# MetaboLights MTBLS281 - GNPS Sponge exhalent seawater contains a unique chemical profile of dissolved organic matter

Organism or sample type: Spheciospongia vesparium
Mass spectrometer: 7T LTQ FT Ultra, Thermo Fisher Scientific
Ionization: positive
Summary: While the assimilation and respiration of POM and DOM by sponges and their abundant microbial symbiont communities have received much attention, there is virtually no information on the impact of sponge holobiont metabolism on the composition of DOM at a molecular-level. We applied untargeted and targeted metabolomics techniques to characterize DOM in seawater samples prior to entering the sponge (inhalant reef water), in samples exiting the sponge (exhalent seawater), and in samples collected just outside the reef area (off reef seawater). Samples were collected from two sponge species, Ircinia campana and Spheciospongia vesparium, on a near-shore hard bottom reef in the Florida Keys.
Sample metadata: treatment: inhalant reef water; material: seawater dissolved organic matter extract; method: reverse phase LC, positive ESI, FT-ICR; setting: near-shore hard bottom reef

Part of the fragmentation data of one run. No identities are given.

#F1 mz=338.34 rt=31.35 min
120.9569: 4, 135.0218: 5, 163.1629: 6, 170.0807: 4, 177.0998: 5, 184.1312: 4, 191.0315: 4, 209.0883: 4, 212.1190: 4, 221.0156: 3, 226.1948: 4, 254.1593: 7, 256.9312: 3, 268.1634: 12, 277.2337: 4, 278.1510: 5, 279.0643: 8, 282.1420: 6, 292.1690: 4, 293.1201: 4, 294.0597: 8, 295.2259: 6, 296.1369: 10, 296.9385: 5, 302.1710: 3, 303.2520: 60, 310.0606: 9, 311.0446: 4, 320.1831: 36, 321.2112: 100, 322.0802: 4, 324.2541: 3

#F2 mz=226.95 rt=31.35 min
158.8442: 100, 167.1761: 4, 184.0699: 7, 185.0570: 3, 191.1300: 3, 198.0711: 6, 199.0991: 4, 208.1077: 12, 209.0514: 8, 210.0506: 5

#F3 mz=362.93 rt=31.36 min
176.9706: 3, 186.1142: 4, 204.0510: 3, 209.2069: 5, 219.9851: 4, 221.2629: 3, 226.8238: 100, 294.9241: 8, 302.1147: 8, 303.1594: 6, 304.1611: 6, 305.2175: 4, 317.1018: 9, 318.0819: 9, 319.2258: 12, 321.1174: 7, 321.9794: 4, 327.1868: 8, 330.1052: 3, 334.3089: 8, 335.2321: 8, 344.1790: 51, 345.0788: 34, 346.2875: 5, 347.1278: 3, 347.9769: 8

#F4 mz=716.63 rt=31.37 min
314.0833: 17, 333.9736: 24, 345.2823: 22, 348.0787: 21, 356.2053: 17, 361.2371: 18, 388.2855: 21, 402.3500: 16, 409.3162: 18, 421.4130: 21, 449.1183: 14, 460.3828: 31, 493.1356: 29, 519.5301: 16, 531.0928: 16, 540.3040: 26, 543.3681: 14, 557.3015: 27, 575.5099: 95, 579.4871: 20, 580.2076: 26, 580.9142: 26, 588.1592: 81, 589.7574: 24, 599.9718: 17, 643.1453: 33, 649.0370: 78, 659.5358: 54, 665.9523: 17, 669.8464: 35, 671.2297: 65, 672.5424: 26, 673.6273: 25, 688.5623: 20, 698.3430: 34, 699.1143: 100

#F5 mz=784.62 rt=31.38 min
356.1181: 9, 390.2007: 9, 391.4529: 10, 431.4666: 16, 432.7281: 19, 445.2558: 9, 446.3311: 19, 449.3423: 35, 455.4071: 10, 472.7956: 39, 479.0954: 12, 488.4531: 11, 492.2494: 13, 492.9190: 14, 508.2007: 10, 509.2398: 22, 530.2913: 20, 546.5765: 36, 549.2350: 16, 556.6503: 14, 578.8693: 9, 596.3636: 9, 608.7097: 15, 610.5257: 8, 623.9979: 9, 664.4619: 24, 668.5027: 100, 716.3521: 17, 724.4499: 32, 730.9785: 14, 737.7559: 35, 740.5140: 38, 748.1485: 13, 766.4518: 89, 766.9750: 68, 770.4283: 11

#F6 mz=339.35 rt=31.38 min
139.0498: 4, 150.1233: 4, 180.1301: 4, 182.0107: 5, 185.1724: 4, 198.2329: 4, 212.0847: 6, 213.1387: 4, 220.1373: 3, 221.9759: 4, 223.1395: 5, 226.1732: 4, 252.2232: 4, 253.0908: 3, 254.1806: 5, 254.9409: 6, 266.2122: 4, 269.1626: 5, 280.0242: 9, 281.0446: 8, 282.0761: 4, 283.1063: 7, 292.8165: 5, 294.1929: 10, 295.2274: 13, 296.1041: 8, 297.2126: 6, 298.1700: 8, 303.3026: 21, 304.2644: 53, 311.1676: 10, 312.2166: 11, 321.1283: 69, 322.1926: 100, 324.0540: 7, 325.1489: 5

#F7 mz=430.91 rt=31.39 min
199.1035: 4, 216.9116: 5, 226.1283: 8, 226.9097: 25, 239.0818: 4, 257.9669: 5, 269.1954: 6, 294.8246: 26, 301.2844: 5, 312.7682: 5, 314.9018: 12, 334.8449: 4, 342.0771: 5, 359.0189: 6, 360.1187: 8, 362.2605: 16, 362.8782: 100, 367.2656: 5, 369.2521: 5, 370.2035: 12, 371.2433: 11, 372.1819: 18, 384.0860: 14, 385.3357: 18, 386.2624: 9, 387.0719: 11, 388.3087: 16, 389.1281: 10, 394.2757: 5, 398.1622: 6, 401.9297: 11, 403.2084: 8, 403.9758: 5, 412.1692: 34, 413.1509: 70, 414.1948: 17

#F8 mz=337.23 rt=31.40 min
176.1145: 5, 179.9821: 6, 191.0393: 6, 223.1589: 5, 224.2782: 13, 230.0387: 6, 236.2145: 8, 240.0737: 5, 241.0816: 6, 248.1265: 9, 251.2113: 10, 254.1984: 5, 254.9672: 6, 263.0901: 9, 266.1383: 8, 275.9990: 11, 278.1510: 11, 278.9983: 11, 280.1310: 11, 282.8260: 6, 284.3552: 6, 291.0740: 22, 292.0071: 12, 293.1875: 28, 294.1912: 18, 295.1129: 11, 296.1941: 11, 301.1632: 15, 302.2142: 8, 305.1506: 9, 307.1874: 6, 309.1021: 16, 310.0143: 20, 319.0948: 100, 320.0697: 34, 322.2104: 6

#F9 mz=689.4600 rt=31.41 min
252.1815: 31, 262.2168: 34, 311.9708: 34, 327.2524: 33, 359.0191: 57, 364.1989: 72, 369.1006: 47, 377.2398: 38, 378.2512: 42, 461.5086: 30, 481.3128: 31, 489.4446: 58, 551.6385: 35, 552.9045: 47, 556.9871: 50, 560.7932: 43, 562.3793: 35, 571.8876: 50, 585.4842: 30, 588.4899: 48, 590.8212: 39, 599.7719: 34, 604.5894: 56, 606.2780: 39, 617.4736: 38, 620.8410: 96, 622.1724: 62, 627.0400: 35, 630.1040: 82, 631.9803: 39, 643.3255: 93, 644.2059: 36, 657.5524: 100, 662.4938: 31, 670.9354: 44, 671.6553: 67

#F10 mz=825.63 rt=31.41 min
309.0949: 26, 349.3004: 24, 404.0313: 40, 446.2411: 13, 463.1974: 15, 471.2237: 36, 479.3957: 35, 495.0688: 22, 517.1121: 19, 535.2468: 22, 548.0052: 13, 553.0436: 23, 590.0029: 30, 607.0109: 15, 621.7512: 23, 631.8391: 24, 664.5663: 14, 679.0963: 19, 689.3389: 23, 706.1276: 26, 711.5950: 16, 722.1827: 19, 725.5326: 39, 732.3700: 19, 737.2173: 23, 741.5372: 13, 765.2628: 18, 769.3403: 13, 779.1005: 49, 781.4990: 89, 783.6339: 43, 788.8084: 29, 790.0220: 21, 792.7291: 16, 797.8702: 14, 807.7806: 100

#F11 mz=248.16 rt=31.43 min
122.0107: 2, 134.8922: 1, 138.0213: 1, 148.1056: 1, 151.0386: 1, 160.0612: 1, 161.1794: 1, 162.1304: 1, 162.9835: 1, 164.1067: 1, 174.0824: 1, 176.1120: 1, 177.0944: 1, 178.1032: 3, 188.2229: 3, 189.0759: 4, 190.0102: 4, 192.0688: 1, 202.1398: 3, 203.0903: 4, 204.2058: 5, 205.1019: 5, 206.1319: 7, 207.0277: 3, 212.0953: 3, 213.2359: 1, 216.1401: 2, 217.1040: 1, 218.1687: 1, 219.0487: 1, 220.2168: 4, 221.0389: 1, 230.0574: 26, 231.0363: 11, 233.1506: 2, 248.1634: 100

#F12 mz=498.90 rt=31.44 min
226.9517: 11, 256.8795: 4, 328.1977: 3, 353.1108: 4, 361.4035: 4, 362.6938: 29, 366.1206: 5, 372.3257: 5, 374.3304: 5, 382.1975: 3, 382.9527: 4, 392.8821: 7, 395.9271: 4, 408.1380: 5, 418.1093: 4, 425.3209: 4, 430.3049: 15, 430.8363: 69, 436.1310: 4, 437.2622: 5, 438.3108: 100, 439.2582: 30, 441.2027: 5, 443.4458: 10, 452.1125: 5, 453.0972: 8, 454.3849: 12, 455.1252: 10, 456.3660: 4, 463.1620: 6, 466.1306: 8, 469.3938: 5, 470.3099: 11, 471.3457: 12, 480.1256: 46, 481.2681: 41

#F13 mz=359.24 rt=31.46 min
172.9840: 6, 190.1134: 8, 212.9769: 11, 220.2021: 8, 230.0192: 13, 241.2387: 13, 245.9863: 13, 254.1462: 10, 261.9426: 6, 269.1795: 6, 270.3044: 7, 284.2054: 11, 286.2196: 11, 295.3472: 7, 298.3369: 6, 299.0706: 22, 300.1223: 11, 301.3574: 8, 302.1619: 10, 312.2131: 15, 313.1708: 21, 314.1866: 20, 315.1078: 18, 316.0624: 28, 317.1166: 19, 318.2655: 17, 323.3119: 9, 323.9005: 8, 327.3326: 19, 328.2129: 7, 329.1495: 22, 330.2525: 15, 331.3634: 9, 340.1759: 30, 341.2601: 100, 342.1520: 46

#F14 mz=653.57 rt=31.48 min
207.8616: 18, 212.2617: 17, 229.1333: 24, 311.1945: 40, 323.2510: 17, 355.2496: 62, 371.4138: 27, 372.0471: 23, 383.3287: 50, 394.1409: 26, 401.1907: 37, 413.3297: 54, 424.2480: 17, 435.2792: 28, 452.0080: 27, 477.1477: 54, 486.2808: 23, 493.1354: 31, 494.2930: 44, 507.1373: 34, 516.5794: 24, 522.1519: 19, 527.7828: 17, 536.1926: 75, 585.3887: 66, 593.6176: 33, 594.4974: 17, 595.4370: 45, 597.2072: 18, 607.1890: 90, 609.3717: 36, 610.1551: 27, 611.3283: 27, 625.3721: 100, 635.3177: 48, 636.3837: 27

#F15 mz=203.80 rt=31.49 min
111.0647: 6, 119.1273: 4, 121.0485: 7, 122.0480: 17, 126.1059: 23, 134.0199: 10, 134.8825: 6, 136.0643: 4, 138.1739: 3, 143.0522: 3, 144.0432: 8, 144.9888: 9, 146.0070: 9, 147.0367: 4, 147.9749: 18, 158.0406: 3, 158.9895: 11, 160.1495: 13, 160.9991: 18, 161.9978: 71, 163.1937: 55, 168.1272: 10, 171.0968: 4, 173.1498: 4, 174.1804: 4, 175.0343: 38, 176.1245: 27, 177.0466: 4, 182.1161: 13, 184.9880: 13, 186.0436: 100, 187.0690: 46, 188.0614: 26, 188.9497: 12

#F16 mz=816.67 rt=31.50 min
234.1780: 17, 312.2058: 9, 342.8752: 8, 384.0984: 10, 431.7796: 19, 433.3197: 16, 451.3923: 10, 465.0930: 8, 487.5155: 22, 509.4343: 10, 520.3254: 15, 528.1502: 19, 535.2344: 17, 613.2994: 13, 628.5224: 16, 640.2502: 15, 654.4255: 17, 680.3519: 31, 689.8398: 9, 696.5673: 53, 712.0702: 8, 726.5972: 28, 734.4048: 14, 747.5573: 15, 756.1716: 12, 758.3676: 100, 774.0715: 27, 774.5903: 33, 776.1384: 21, 779.6771: 10, 780.6661: 12, 788.1583: 13, 798.0541: 16, 798.9824: 28, 800.0196: 15, 800.9958: 12

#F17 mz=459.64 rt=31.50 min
161.1297: 5, 213.1347: 5, 259.9890: 8, 270.9767: 6, 272.1996: 7, 277.0207: 6, 284.2310: 10, 307.1718: 5, 309.0617: 5, 313.1023: 5, 322.9150: 5, 333.1938: 10, 347.2125: 8, 349.0356: 10, 357.1067: 5, 358.3184: 10, 384.8127: 10, 386.1971: 7, 391.0968: 29, 391.8775: 15, 396.1887: 6, 399.2484: 13, 400.2449: 19, 401.1248: 14, 402.3331: 13, 413.1599: 42, 414.2064: 12, 415.1782: 32, 416.2961: 29, 418.2884: 5, 423.3024: 8, 428.1754: 21, 431.1618: 22, 432.0474: 9, 441.2464: 100, 442.1762: 58

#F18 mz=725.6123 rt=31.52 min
219.2008: 6, 310.0808: 9, 343.2191: 5, 373.2296: 14, 391.0310: 5, 403.1517: 6, 406.1489: 7, 412.1378: 5, 412.9749: 7, 431.0998: 100, 445.2856: 22, 448.9214: 11, 449.4781: 6, 461.3340: 8, 463.3375: 6, 473.3822: 4, 485.7935: 8, 563.3121: 6, 594.0977: 5, 598.0603: 8, 599.6078: 6, 605.1406: 8, 609.3874: 7, 636.5444: 6, 656.8069: 21, 657.3652: 19, 665.1639: 4, 667.0432: 6, 671.3394: 5, 679.1832: 20, 681.4758: 15, 685.3960: 5, 689.0264: 10, 696.4214: 5, 707.3666: 5, 708.1888: 10

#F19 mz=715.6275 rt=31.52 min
347.2345: 21, 381.1809: 21, 383.3017: 21, 394.3179: 24, 398.9392: 37, 403.2117: 50, 419.2559: 48, 433.2527: 27, 452.1979: 34, 483.2493: 58, 518.4547: 42, 542.6668: 21, 547.3167: 24, 574.8143: 24, 578.7881: 37, 579.3149: 40, 595.2555: 73, 596.7957: 30, 614.4736: 22, 621.1749: 23, 627.3072: 20, 632.9066: 24, 647.2847: 32, 652.3771: 25, 655.4734: 22, 657.0875: 99, 658.3633: 27, 669.0520: 100, 669.7723: 25, 671.3625: 64, 672.2888: 45, 678.9226: 21, 686.1320: 27, 688.7437: 33, 697.3085: 78, 698.1577: 32

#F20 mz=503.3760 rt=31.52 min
150.0975: 5, 192.8642: 15, 207.0061: 4, 301.0374: 5, 306.2676: 4, 307.0088: 4, 321.1981: 5, 340.1765: 5, 357.2001: 8, 367.2353: 5, 374.9052: 5, 377.2626: 4, 388.3367: 9, 406.3381: 9, 417.2274: 15, 418.1684: 4, 432.1282: 5, 435.2150: 26, 441.2333: 5, 443.3903: 4, 444.3646: 22, 445.2126: 31, 457.1222: 24, 459.2155: 29, 460.1087: 9, 461.1912: 9, 473.3172: 9, 473.9240: 5, 475.2220: 14, 477.4249: 4, 479.7345: 4, 485.2629: 39, 486.4486: 16, 487.1492: 100, 489.0707: 9, 496.3239: 7

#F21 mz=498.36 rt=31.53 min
295.0339: 4, 352.1807: 10, 355.4049: 4, 371.0088: 8, 372.1663: 4, 385.2897: 3, 387.1445: 3, 407.2475: 4, 413.1536: 6, 430.0050: 14, 430.6532: 7, 431.2766: 5, 436.3446: 7, 438.3301: 100, 439.1584: 6, 452.2875: 4, 453.2408: 3, 454.2333: 11, 455.3286: 15, 461.7340: 3, 463.1447: 4, 470.3066: 5, 471.2543: 9, 480.2137: 60, 481.2859: 16

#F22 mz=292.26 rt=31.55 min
219.1394: 100, 232.9662: 3, 234.0939: 4, 248.0559: 7, 251.0873: 5, 263.9687: 8, 274.1374: 28, 275.0087: 13

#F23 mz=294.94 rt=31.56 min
179.0335: 3, 182.0158: 3, 206.9247: 3, 208.1130: 5, 210.2155: 5, 220.0551: 5, 221.1765: 6, 222.2372: 4, 223.1781: 3, 226.2809: 5, 226.9232: 100, 234.1416: 9, 235.2224: 11, 236.0885: 11, 237.0958: 4, 238.1785: 5, 248.1215: 9, 249.1331: 9, 250.0417: 9, 250.8792: 6, 252.0918: 11, 253.0169: 7, 254.0397: 13, 263.2170: 5, 265.1211: 5, 266.1136: 14, 267.1636: 13, 276.1758: 54, 277.1516: 48, 278.0413: 13, 279.2741: 5, 280.1873: 6

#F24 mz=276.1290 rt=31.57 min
147.9620: 5, 149.1613: 5, 150.0256: 5, 174.0914: 9, 176.0870: 5, 177.1035: 5, 179.1411: 5, 187.0438: 5, 190.0782: 8, 193.0757: 6, 202.0879: 6, 203.1487: 4, 204.0246: 9, 206.0040: 5, 214.0925: 8, 216.0547: 9, 217.0407: 24, 218.0932: 6, 219.1220: 8, 221.0573: 9, 229.1855: 5, 230.1482: 27, 231.1111: 9, 232.0294: 12, 233.0622: 7, 234.2188: 21, 240.1936: 8, 244.2314: 6, 245.0554: 8, 245.9495: 5, 246.9956: 5, 248.1277: 17, 257.0862: 6, 258.0804: 100, 259.1299: 22, 261.1498: 13

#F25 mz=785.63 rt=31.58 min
343.1598: 10, 380.2403: 16, 390.9584: 9, 431.1270: 11, 436.3381: 8, 445.2729: 14, 449.1811: 22, 472.1689: 10, 489.3141: 26, 493.1421: 14, 500.4431: 20, 515.6806: 20, 517.3670: 10, 525.3322: 8, 530.9758: 8, 565.1405: 12, 593.4714: 11, 603.3361: 9, 613.3127: 16, 623.1459: 11, 656.7166: 22, 660.1568: 13, 661.5674: 12, 666.4398: 15, 670.2550: 28, 683.1150: 74, 706.2506: 25, 725.3412: 19, 727.7054: 29, 730.2057: 28, 739.1678: 62, 741.4276: 17, 743.3419: 100, 766.8195: 16, 767.5744: 33, 768.5437: 20

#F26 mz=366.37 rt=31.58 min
281.3357: 4, 284.2850: 100, 285.3186: 8, 305.0860: 3, 306.1299: 7, 307.1847: 6, 308.2347: 5, 310.3541: 3, 320.1722: 8, 321.1766: 5, 322.0975: 10, 323.0477: 11, 324.1565: 6, 325.1577: 6, 326.2719: 3, 331.1691: 5, 334.0616: 4, 338.1360: 5, 339.2616: 3, 348.1376: 34, 349.2073: 25

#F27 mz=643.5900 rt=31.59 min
362.0961: 15, 372.4373: 12, 377.2145: 17, 404.3070: 13, 409.4948: 11, 431.0243: 11, 431.9947: 13, 437.4000: 12, 449.4878: 11, 453.1133: 20, 462.8138: 17, 473.3879: 13, 479.3755: 13, 482.3652: 13, 497.0660: 20, 507.1358: 23, 515.1348: 11, 525.5619: 16, 544.1763: 13, 575.1487: 75, 576.3796: 13, 581.0713: 16, 584.4351: 12, 585.4562: 16, 586.1978: 16, 587.2517: 15, 593.3255: 11, 597.1092: 17, 597.9514: 16, 599.1968: 50, 600.2780: 19, 607.1993: 15, 615.5009: 27, 625.2584: 100, 626.2349: 56, 627.1638: 11

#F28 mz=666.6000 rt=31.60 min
297.0742: 22, 310.8910: 21, 316.1669: 22, 348.3023: 33, 364.2123: 30, 373.1617: 21, 419.4264: 20, 420.3234: 20, 421.1830: 21, 433.1299: 26, 463.1791: 60, 493.3492: 20, 521.2982: 36, 530.1933: 43, 533.4064: 39, 534.9952: 19, 550.8430: 23, 556.2156: 23, 558.3038: 25, 567.4322: 17, 576.3077: 30, 581.3826: 29, 582.5085: 24, 587.2487: 23, 598.4872: 52, 604.7636: 28, 606.0253: 61, 608.7211: 34, 619.9509: 100, 620.9073: 24, 622.3237: 56, 624.2488: 39, 639.1697: 39, 647.7943: 20, 648.3149: 21, 649.0681: 74

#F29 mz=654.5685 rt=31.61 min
257.0075: 30, 261.9504: 52, 291.1516: 38, 332.3549: 57, 352.2714: 30, 356.1610: 34, 369.0176: 55, 393.2264: 34, 396.2094: 52, 397.1468: 40, 407.4041: 37, 459.0153: 61, 464.2396: 41, 465.4154: 47, 476.3998: 45, 477.4271: 30, 518.3151: 82, 526.3019: 48, 528.3948: 44, 534.0819: 42, 549.9957: 44, 569.2756: 60, 585.7101: 62, 591.2888: 48, 595.1921: 68, 595.9099: 58, 596.4499: 39, 607.8055: 70, 608.8531: 40, 611.1944: 44, 617.9924: 32, 618.9265: 48, 625.7309: 81, 626.6686: 70, 636.5532: 100, 637.3123: 84

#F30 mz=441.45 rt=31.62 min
210.0793: 15, 226.9938: 20, 242.2491: 11, 245.2447: 18, 256.1696: 13, 295.2036: 17, 300.9345: 20, 320.1818: 12, 324.8717: 15, 328.2077: 12, 329.3256: 14, 339.3836: 11, 342.1681: 11, 343.0964: 18, 354.2107: 10, 360.1080: 11, 361.1066: 13, 369.0573: 12, 372.3948: 11, 373.1156: 55, 381.2158: 17, 382.1759: 31, 383.2069: 31, 384.3212: 15, 395.2847: 51, 397.2819: 87, 398.2799: 20, 399.1111: 18, 405.2495: 35, 406.4487: 23, 409.2733: 10, 410.1102: 15, 411.2941: 17, 413.0167: 32, 423.0980: 100, 424.1470: 85

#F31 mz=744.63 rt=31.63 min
262.8256: 17, 325.0403: 49, 341.1882: 21, 343.1689: 19, 344.9497: 28, 379.9516: 19, 385.9747: 15, 397.4214: 33, 399.0611: 16, 424.2553: 14, 434.1801: 17, 449.9586: 36, 466.9786: 14, 475.2606: 15, 509.4529: 47, 523.1566: 14, 573.6122: 49, 582.0713: 24, 595.1108: 41, 598.2166: 39, 599.3030: 19, 608.0844: 23, 643.3649: 19, 659.3849: 26, 675.2475: 18, 676.2102: 23, 680.8914: 27, 684.3629: 18, 685.7242: 49, 698.2701: 37, 699.8969: 17, 700.5984: 32, 701.1641: 40, 706.1111: 16, 726.3505: 100, 727.2145: 77

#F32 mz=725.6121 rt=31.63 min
221.8181: 9, 329.0893: 10, 344.3195: 9, 351.1805: 16, 375.0664: 18, 380.1986: 8, 382.2341: 10, 386.0316: 12, 402.0686: 18, 410.4157: 9, 431.1424: 72, 432.0114: 100, 449.1651: 36, 450.1849: 8, 460.3622: 10, 473.2535: 18, 474.2788: 14, 534.8523: 8, 551.0626: 11, 553.0854: 12, 590.0338: 30, 594.5047: 17, 598.6046: 11, 600.6808: 10, 608.5137: 9, 632.6849: 8, 650.9081: 8, 652.7446: 7, 655.3980: 8, 680.0004: 17, 683.6210: 16, 691.3214: 7, 694.1130: 14, 699.4188: 12, 704.1555: 7, 708.1872: 24

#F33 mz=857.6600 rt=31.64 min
371.3465: 12, 374.9531: 8, 399.0764: 10, 408.8810: 14, 418.0946: 14, 439.2233: 9, 453.2316: 9, 464.9202: 6, 467.0574: 9, 493.0903: 23, 498.5871: 10, 521.3209: 9, 575.3621: 6, 585.0688: 21, 589.1396: 19, 591.2358: 9, 593.3289: 11, 685.0833: 13, 694.8373: 11, 714.6189: 9, 720.9011: 13, 724.6720: 9, 725.5287: 24, 729.0922: 10, 729.6156: 9, 749.6185: 18, 754.2194: 22, 755.4988: 7, 757.0719: 12, 757.7712: 9, 789.4621: 27, 794.7599: 11, 811.1373: 57, 815.4300: 100, 816.0215: 6, 823.0725: 13

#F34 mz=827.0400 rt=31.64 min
298.2422: 16, 321.3755: 51, 345.3993: 28, 371.3922: 25, 411.4496: 20, 430.2077: 15, 451.2358: 25, 455.1153: 23, 472.1384: 28, 472.9929: 17, 476.3860: 25, 492.9064: 29, 503.0495: 35, 535.0580: 33, 563.3877: 24, 573.1150: 20, 616.5313: 15, 650.5414: 45, 651.2934: 18, 660.0339: 17, 690.9916: 37, 700.6605: 19, 703.5698: 39, 720.3676: 37, 724.3424: 14, 738.8106: 29, 748.0641: 19, 754.4793: 26, 758.8773: 16, 767.0485: 32, 780.4556: 27, 782.2527: 20, 783.8920: 49, 790.9822: 98, 798.6987: 24, 808.3569: 100

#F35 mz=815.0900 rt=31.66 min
287.0764: 19, 395.3123: 53, 414.0529: 37, 433.9904: 20, 451.2001: 16, 458.1666: 20, 481.2503: 46, 487.0339: 20, 489.2472: 47, 498.0060: 15, 543.0870: 16, 603.4512: 18, 628.2555: 18, 645.1430: 26, 650.1691: 19, 656.6633: 75, 665.3710: 23, 667.5889: 17, 672.4131: 25, 678.8939: 73, 695.5053: 36, 698.0040: 16, 708.3291: 51, 720.9263: 19, 746.7452: 100, 762.4940: 15, 768.6984: 100, 769.3417: 24, 771.3239: 90, 774.3647: 20, 785.3305: 66, 787.1202: 19, 795.6007: 28, 796.6142: 79, 797.5782: 28, 799.8444: 20

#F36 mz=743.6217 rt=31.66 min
331.2809: 11, 337.2353: 9, 371.3220: 7, 414.9373: 16, 423.8870: 7, 427.2535: 6, 438.9150: 6, 449.2412: 6, 461.1881: 12, 471.2515: 6, 486.9986: 15, 489.1606: 23, 514.3140: 9, 517.1599: 7, 524.1916: 19, 536.3453: 9, 559.3863: 7, 605.1536: 6, 605.9748: 9, 614.8595: 9, 615.6960: 15, 619.2679: 11, 625.5433: 11, 674.3486: 7, 675.2072: 35, 683.8282: 9, 688.8571: 14, 697.1078: 32, 698.4113: 15, 699.4503: 25, 700.9944: 8, 708.6343: 10, 721.3468: 22, 725.3700: 100, 726.2251: 13, 727.5093: 9

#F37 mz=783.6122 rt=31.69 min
238.2649: 16, 361.3234: 30, 365.3439: 38, 374.3341: 17, 383.1256: 19, 417.0487: 14, 431.2172: 14, 435.2701: 17, 443.1346: 14, 447.1515: 22, 450.4176: 15, 451.0295: 18, 465.1483: 28, 473.5611: 19, 547.6680: 19, 550.4583: 19, 554.3598: 18, 608.6456: 15, 639.4008: 16, 646.5148: 41, 647.4643: 14, 659.3214: 15, 665.0134: 14, 665.7515: 21, 666.5016: 15, 668.5311: 35, 698.2252: 16, 708.2964: 45, 711.4775: 14, 721.2162: 23, 724.4914: 27, 736.8235: 20, 739.3685: 28, 740.3884: 25, 756.1755: 24, 765.5241: 100

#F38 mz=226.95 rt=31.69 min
158.9153: 100, 168.0420: 4, 183.9999: 5, 198.1595: 5, 199.0924: 6, 208.0723: 10, 209.1387: 6, 211.0898: 3

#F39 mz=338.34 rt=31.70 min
111.0088: 5, 135.0736: 5, 163.1828: 8, 170.2129: 6, 181.2007: 5, 184.1554: 5, 198.1915: 4, 205.1181: 4, 212.1366: 7, 219.1448: 6, 226.1170: 10, 240.2100: 13, 254.0131: 7, 264.1380: 4, 265.1270: 5, 268.1973: 6, 277.0698: 5, 278.1079: 4, 279.1183: 14, 280.1983: 7, 281.1630: 7, 282.2819: 5, 284.0504: 6, 291.7790: 4, 293.1226: 8, 294.1079: 12, 295.0656: 13, 296.2046: 6, 296.9410: 7, 303.2447: 57, 306.0722: 7, 310.0832: 12, 311.2686: 11, 320.1866: 48, 321.2766: 100, 322.1526: 5

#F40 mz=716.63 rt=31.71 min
249.8969: 8, 322.3177: 11, 336.0298: 15, 346.0531: 14, 354.2645: 11, 367.0631: 24, 373.2202: 22, 385.3487: 9, 398.0998: 10, 443.4667: 9, 445.4000: 9, 517.1747: 9, 525.6664: 9, 538.3618: 10, 546.4016: 7, 548.1738: 19, 575.5099: 100, 588.4018: 19, 589.3655: 7, 590.2559: 10, 591.1917: 19, 599.0770: 55, 605.4501: 10, 611.3050: 15, 613.3154: 19, 637.2803: 7, 642.3867: 33, 648.1166: 25, 658.1199: 22, 658.6651: 10, 669.7767: 38, 672.5089: 22, 674.2529: 15, 677.7229: 11, 679.7864: 10, 698.3788: 15
